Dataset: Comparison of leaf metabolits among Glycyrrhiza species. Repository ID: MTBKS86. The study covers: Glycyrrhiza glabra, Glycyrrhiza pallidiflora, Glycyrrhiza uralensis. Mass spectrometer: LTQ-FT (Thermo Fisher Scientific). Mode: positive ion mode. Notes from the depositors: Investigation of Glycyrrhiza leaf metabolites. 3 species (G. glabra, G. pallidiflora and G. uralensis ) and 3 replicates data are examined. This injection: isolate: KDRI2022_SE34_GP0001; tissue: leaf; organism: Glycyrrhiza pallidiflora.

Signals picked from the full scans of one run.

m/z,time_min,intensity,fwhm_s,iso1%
412.710,38.30,1.0e5,11,29
847.363,38.30,9.5e4,11,49
275.137,38.30,5.4e4,9,-
452.704,38.30,4.4e4,9,76
412.720,38.30,3.6e4,9,39
423.692,38.30,2.8e4,9,-
236.184,38.30,2.7e4,47,-
844.402,38.30,2.4e4,7,-
275.139,38.30,2.4e4,7,-
206.351,38.30,2.3e4,7,-
797.431,38.30,1.9e4,11,-
1088.573,38.33,3.8e4,24,-
941.417,38.33,3.7e4,9,38
235.177,38.36,7.1e4,11,-
1171.555,38.36,6.3e4,7,67
1055.543,38.36,3.9e4,9,44
710.397,38.39,7.2e4,7,-
675.359,38.39,6.6e4,9,36
589.322,38.39,3.2e4,12,-
715.352,38.42,8.5e4,9,27
923.361,38.42,8.4e4,7,39
315.080,38.42,5.6e4,7,-
377.042,38.42,5.5e4,18,-
309.999,38.42,4.7e4,10,-
379.039,38.42,4.2e4,50,-
973.440,38.42,4.2e4,13,60
504.281,38.42,3.6e4,9,-
690.118,38.42,3.5e4,9,-
357.161,38.42,3.4e4,9,23
315.084,38.42,3.3e4,11,-
972.518,38.42,3.3e4,11,-
971.424,38.42,2.6e4,11,51
509.236,38.42,1.9e4,16,-
308.001,38.45,7.0e4,29,-
855.285,38.45,4.1e4,8,61
536.230,38.45,3.7e4,13,43
995.485,38.45,3.3e4,10,63
339.159,38.45,3.0e4,8,-
564.338,38.45,2.6e4,8,-
585.122,38.45,2.3e4,9,-
563.140,38.48,7.0e4,9,-
266.583,38.48,3.0e4,8,-
1054.466,38.48,2.9e4,11,-
555.148,38.50,9.4e4,9,-
1068.373,38.50,8.9e4,7,53
1065.290,38.50,7.3e4,7,61
1065.255,38.50,4.4e4,7,69
1059.422,38.50,3.7e4,9,47
1087.271,38.50,2.8e4,6,-
541.185,38.50,2.8e4,13,39
1073.327,38.50,2.7e4,7,-
1082.280,38.52,8.5e4,7,55
266.565,38.52,5.3e4,9,-
550.136,38.52,4.4e4,9,21
555.103,38.52,4.2e4,9,-
1059.502,38.52,4.0e4,9,48
1087.235,38.52,3.8e4,6,-
357.161,38.52,3.2e4,6,25
1141.404,38.52,3.1e4,9,83
266.567,38.52,2.8e4,9,-
536.259,38.52,2.3e4,17,-
663.265,38.57,3.0e4,10,-
420.211,38.59,4.2e4,7,-
822.413,38.59,3.1e4,6,-
680.281,38.59,2.6e4,9,40
425.166,38.59,2.4e4,9,-
827.368,38.59,2.3e4,6,-
939.495,38.59,2.2e4,7,-
486.231,38.59,2.1e4,7,-
685.248,38.62,6.5e4,11,35
680.261,38.62,3.1e4,10,48
308.001,38.64,6.7e4,10,-
1069.560,38.67,6.9e4,7,55
377.042,38.67,4.8e4,20,-
380.032,38.71,7.1e4,10,-
569.294,38.71,5.4e4,9,22
564.338,38.71,4.0e4,8,-
817.399,38.71,3.0e4,7,-
573.270,38.71,2.9e4,14,-
795.375,38.74,4.6e4,9,42
795.403,38.74,3.9e4,7,55
959.523,38.74,2.1e4,14,-
311.995,38.74,2.1e4,24,-
1067.544,38.77,1.0e5,11,50
1085.477,38.77,4.9e4,13,58
622.240,38.77,4.8e4,14,-
1107.537,38.77,4.5e4,14,70
582.767,38.77,3.7e4,11,52
691.355,38.81,8.4e4,10,-
622.224,38.81,7.6e4,10,38
357.170,38.81,6.2e4,8,-
1087.492,38.81,4.4e4,17,58
627.179,38.81,4.2e4,10,25
1083.539,38.81,4.0e4,17,75
1109.553,38.81,3.9e4,21,53
713.337,38.81,3.6e4,10,-
673.344,38.81,3.4e4,11,-
605.199,38.81,3.3e4,10,18
726.357,38.81,3.3e4,11,-
1031.544,38.81,3.1e4,14,-
943.529,38.81,2.8e4,13,47
731.311,38.81,2.8e4,10,-
339.159,38.81,2.6e4,11,-
311.126,38.81,2.6e4,8,-
583.775,38.81,2.5e4,19,88
925.517,38.81,2.3e4,13,74
587.213,38.81,2.2e4,11,-
731.334,38.81,2.1e4,8,-
897.520,38.86,5.0e4,14,57
892.564,38.86,3.5e4,16,52
875.538,38.86,3.2e4,14,64
590.296,38.86,2.2e4,15,62
609.271,38.92,3.6e4,242,-
1029.528,38.92,3.5e4,14,54
630.248,38.94,2.6e4,9,24
236.184,38.94,2.5e4,39,-
311.995,38.94,2.0e4,26,-
308.001,39.00,7.1e4,8,16
611.288,39.00,2.4e4,134,-
541.205,39.00,2.1e4,7,-
380.032,39.04,6.5e4,14,-
849.378,39.04,4.1e4,10,40
849.408,39.04,3.6e4,10,-
413.722,39.04,2.6e4,10,79
413.718,39.04,2.2e4,10,72
539.153,39.09,4.9e4,11,-
517.153,39.09,4.0e4,11,25
825.428,39.13,4.4e4,12,43
941.512,39.16,9.2e4,15,46
943.491,39.16,5.2e4,9,46
941.453,39.16,1.9e4,13,51
1125.686,39.18,5.0e4,256,-
585.288,39.18,4.5e4,11,32
377.042,39.18,4.4e4,20,-
580.333,39.18,4.2e4,10,37
535.181,39.18,3.6e4,9,27
363.159,39.18,3.1e4,4,-
536.250,39.18,1.9e4,8,-
380.032,39.21,7.3e4,10,-
552.208,39.21,6.5e4,8,20
609.256,39.21,5.5e4,530,-
557.163,39.21,3.6e4,9,-
474.249,39.21,3.6e4,7,-
479.204,39.21,2.6e4,9,-
541.205,39.21,2.3e4,8,-
531.317,39.21,2.1e4,6,-
235.183,39.21,1.9e4,9,-
1055.545,39.23,2.8e4,8,59
379.039,39.27,3.2e4,10,-
809.433,39.27,1.9e4,20,-
810.400,39.30,4.0e4,156,-
810.373,39.30,3.6e4,171,-
309.999,39.32,5.2e4,10,-
377.042,39.32,4.9e4,30,-
271.091,39.32,4.5e4,8,16
271.095,39.32,2.5e4,8,-
908.559,39.34,2.1e4,17,-
595.309,39.37,3.1e4,7,-
297.111,39.37,1.9e4,9,-
1084.571,39.37,1.9e4,10,-
271.097,39.39,6.6e4,7,30
622.250,39.39,4.2e4,11,-
1067.544,39.39,2.7e4,11,68
390.191,39.41,7.2e4,8,-
297.112,39.41,5.5e4,6,-
590.354,39.41,4.4e4,8,53
1057.559,39.41,2.3e4,8,49
627.205,39.41,2.2e4,12,-
373.155,39.41,2.1e4,8,-
373.162,39.41,2.1e4,10,-
311.995,39.41,2.0e4,66,-
395.136,39.44,4.0e4,8,-
390.181,39.44,1.9e4,8,-
923.480,39.46,3.2e4,10,39
1091.542,39.49,9.4e4,12,74
549.394,39.49,8.2e4,12,41
1052.051,39.49,7.2e4,9,-
567.405,39.49,4.7e4,12,57
905.491,39.49,4.5e4,12,71
1052.525,39.49,4.3e4,11,-
1086.508,39.49,3.9e4,12,54
923.445,39.49,3.9e4,10,45
743.424,39.49,3.3e4,9,-
743.401,39.49,2.9e4,11,35
945.484,39.49,2.6e4,15,67
534.234,39.49,2.1e4,9,-
889.497,39.49,2.1e4,13,-
1051.475,39.54,5.6e4,11,70
1051.585,39.54,3.3e4,14,58
595.283,39.54,2.1e4,11,-
1068.575,39.54,2.0e4,13,-
1073.555,39.58,7.9e4,12,67
797.433,39.58,6.0e4,10,53
609.294,39.58,2.4e4,194,-
1085.555,39.58,2.1e4,18,-
941.453,39.62,4.1e4,10,43
963.495,39.62,3.7e4,13,69
925.518,39.62,2.5e4,13,51
779.459,39.62,1.9e4,18,-
1045.533,39.66,9.2e4,16,65
522.780,39.66,3.9e4,16,43
522.761,39.66,3.2e4,16,53
1067.512,39.66,2.2e4,16,58
562.770,39.71,5.8e4,16,-
1009.501,39.71,3.8e4,11,-
502.265,39.80,7.5e4,13,24
939.474,39.80,6.9e4,13,49
939.438,39.80,6.8e4,10,57
961.478,39.80,6.7e4,10,51
507.221,39.80,4.8e4,13,28
485.238,39.80,3.9e4,13,-
921.429,39.80,2.3e4,10,-
567.278,39.84,2.7e4,10,-
235.181,39.88,1.0e5,10,-
645.364,39.92,5.8e4,10,35
663.345,39.92,4.2e4,10,47
685.357,39.92,2.6e4,10,-
471.748,39.97,8.6e4,19,48
380.032,39.97,8.0e4,31,-
511.754,39.97,6.7e4,21,80
965.449,39.97,6.2e4,19,53
471.759,39.97,5.8e4,19,48
635.416,39.97,4.1e4,11,-
675.237,39.97,3.5e4,14,-
471.738,39.97,3.3e4,16,51
314.502,39.97,2.6e4,16,49
797.469,39.97,2.5e4,14,-
909.441,40.01,4.3e4,14,65
962.501,40.01,2.9e4,16,-
588.338,40.01,2.4e4,21,53
965.488,40.06,7.2e4,19,44
471.764,40.06,5.0e4,21,56
472.261,40.06,2.8e4,19,-
471.771,40.06,2.4e4,19,54
1027.479,40.06,2.1e4,22,-
308.001,40.10,7.1e4,54,-
317.059,40.10,2.8e4,14,-
487.254,40.15,1.0e5,11,-
379.039,40.15,3.5e4,60,22
627.336,40.15,2.1e4,14,-
811.420,40.19,6.3e4,254,-
590.354,40.19,3.2e4,19,-
622.380,40.19,2.9e4,27,-
1067.542,40.19,2.7e4,14,-
595.309,40.19,2.6e4,19,-
941.512,40.24,4.2e4,10,49
548.343,40.27,8.2e4,9,24
351.253,40.27,2.2e4,8,-
479.134,40.30,2.5e4,12,-
369.097,40.32,2.2e4,7,-
813.292,40.32,2.0e4,6,45
387.097,40.34,3.0e4,10,20
1046.590,40.34,2.0e4,12,60
555.317,40.37,3.6e4,19,32
1015.548,40.39,7.3e4,8,57
1021.538,40.39,2.7e4,10,70
810.901,40.41,4.6e4,72,18
540.613,40.41,2.7e4,101,-
377.042,40.44,4.5e4,10,-
469.354,40.44,3.7e4,193,-
309.998,40.46,6.0e4,57,-
379.039,40.46,3.5e4,23,-
1086.558,40.46,2.2e4,27,33
1069.560,40.48,6.6e4,11,58
311.995,40.48,2.1e4,38,-
927.496,40.53,3.1e4,8,54
385.092,40.53,2.4e4,8,-
425.196,40.55,6.3e4,11,29
479.134,40.55,6.2e4,10,33
811.921,40.55,2.1e4,142,-
567.278,40.58,2.2e4,7,-
447.178,40.58,2.1e4,13,36
257.081,40.60,2.3e4,7,-
899.482,40.65,4.2e4,13,45
905.471,40.65,3.8e4,9,42
945.484,40.65,3.4e4,12,63
567.405,40.65,3.2e4,11,42
549.394,40.69,6.6e4,13,40
529.301,40.69,6.1e4,18,36
743.438,40.69,5.1e4,9,32
899.448,40.69,4.8e4,12,52
511.290,40.69,4.7e4,9,42
921.484,40.69,4.6e4,9,52
377.042,40.69,4.6e4,44,12
564.317,40.69,4.1e4,9,37
905.438,40.69,3.6e4,9,48
569.272,40.69,3.6e4,12,28
1061.554,40.72,5.2e4,14,53
913.463,40.76,5.5e4,10,48
913.496,40.76,5.1e4,10,59
935.499,40.76,4.3e4,8,60
930.543,40.76,3.4e4,10,68
551.283,40.83,9.6e4,8,25
273.112,40.83,7.8e4,10,-
949.515,40.83,3.2e4,14,43
546.328,40.83,2.2e4,8,-
687.372,40.83,2.1e4,10,-
273.107,40.83,1.9e4,10,-
944.559,40.86,6.5e4,14,56
941.453,40.86,5.8e4,16,51
941.490,40.86,4.2e4,16,61
647.379,40.86,3.5e4,10,-
510.746,40.86,2.6e4,16,-
927.532,40.86,2.4e4,14,62
665.360,40.86,2.3e4,12,32
963.494,40.89,4.0e4,18,55
665.380,40.89,2.6e4,12,-
1089.526,40.93,6.5e4,14,58
1067.544,40.93,6.4e4,12,80
583.400,40.93,5.3e4,14,31
741.422,40.93,4.5e4,12,52
1123.596,40.93,2.7e4,73,-
1068.045,40.93,2.7e4,8,188
1084.493,40.93,2.2e4,10,66
573.762,40.93,2.2e4,10,51
957.507,40.96,6.4e4,12,50
309.998,41.02,5.4e4,19,-
1117.580,41.02,4.5e4,14,70
810.875,41.02,3.2e4,175,-
379.039,41.02,2.9e4,36,-
685.341,41.02,2.2e4,8,-
680.386,41.02,1.9e4,8,-
793.436,41.06,4.0e4,17,48
1085.552,41.06,3.6e4,16,-
788.480,41.06,3.1e4,14,61
819.452,41.09,1.1e5,9,40
899.501,41.09,4.2e4,9,46
819.407,41.09,3.5e4,9,-
819.436,41.09,3.4e4,9,-
236.184,41.09,2.1e4,130,-
380.032,41.17,6.7e4,21,21
269.081,41.17,4.8e4,11,-
1089.036,41.17,3.7e4,28,-
309.998,41.22,6.2e4,80,-
743.437,41.22,3.3e4,15,-
534.744,41.22,2.9e4,17,-
1070.035,41.27,9.6e4,15,34
1069.986,41.27,8.8e4,15,31
761.448,41.27,5.3e4,17,33
907.506,41.27,3.0e4,12,43
535.011,41.27,2.6e4,12,-
1426.745,41.27,2.2e4,12,-
380.032,41.37,6.2e4,22,23
356.504,41.37,2.1e4,15,89
356.511,41.42,8.9e4,23,51
535.276,41.42,8.0e4,31,-
308.001,41.42,7.9e4,48,14
534.790,41.42,5.9e4,26,50
534.746,41.42,5.9e4,17,48
534.768,41.42,5.6e4,20,41
356.516,41.42,4.7e4,11,41
535.248,41.42,4.3e4,20,-
923.445,41.42,3.9e4,23,43
1088.534,41.42,2.9e4,31,-
267.381,41.42,2.9e4,14,-
267.384,41.42,2.3e4,20,-
356.523,41.42,2.3e4,11,39
267.382,41.42,2.2e4,23,-
356.515,41.47,3.8e4,29,51
574.770,41.51,5.5e4,31,67
1091.516,41.51,5.2e4,17,46
1091.464,41.51,4.5e4,19,59
356.528,41.51,3.0e4,26,65
1055.545,41.51,2.9e4,19,52
235.178,41.56,6.5e4,146,25
377.042,41.56,4.3e4,48,-
300.094,41.56,2.3e4,8,-
674.123,41.56,2.2e4,11,-
907.366,41.60,3.2e4,13,-
299.085,41.60,3.2e4,11,24
1124.600,41.60,2.3e4,68,-
299.089,41.60,2.1e4,11,-
1123.647,41.65,2.6e4,68,84
767.459,41.69,4.1e4,13,-
1036.606,41.69,3.5e4,18,59
810.373,41.73,3.5e4,38,-
311.995,41.73,2.0e4,102,-
469.354,41.77,3.3e4,20,-
262.217,41.77,2.4e4,10,-
611.288,41.77,2.1e4,41,-
779.459,41.82,6.4e4,10,43
779.419,41.82,2.3e4,14,45
811.419,41.93,5.8e4,213,-
308.001,41.96,6.1e4,7,13
1070.591,41.96,5.5e4,10,58
409.162,41.96,5.1e4,9,28
874.554,41.96,3.9e4,30,66
1075.547,41.96,3.0e4,9,55
404.207,41.96,2.0e4,7,-
1061.531,41.98,4.9e4,10,50
795.415,41.98,2.8e4,14,31
790.460,41.98,2.7e4,12,-
371.103,42.02,1.0e5,12,23
371.109,42.02,6.1e4,12,33
353.267,42.02,3.8e4,10,-
811.449,42.02,3.8e4,14,44
1039.583,42.02,3.6e4,11,61
1056.575,42.02,3.4e4,12,66
347.191,42.02,2.5e4,12,-
353.094,42.02,2.4e4,10,-
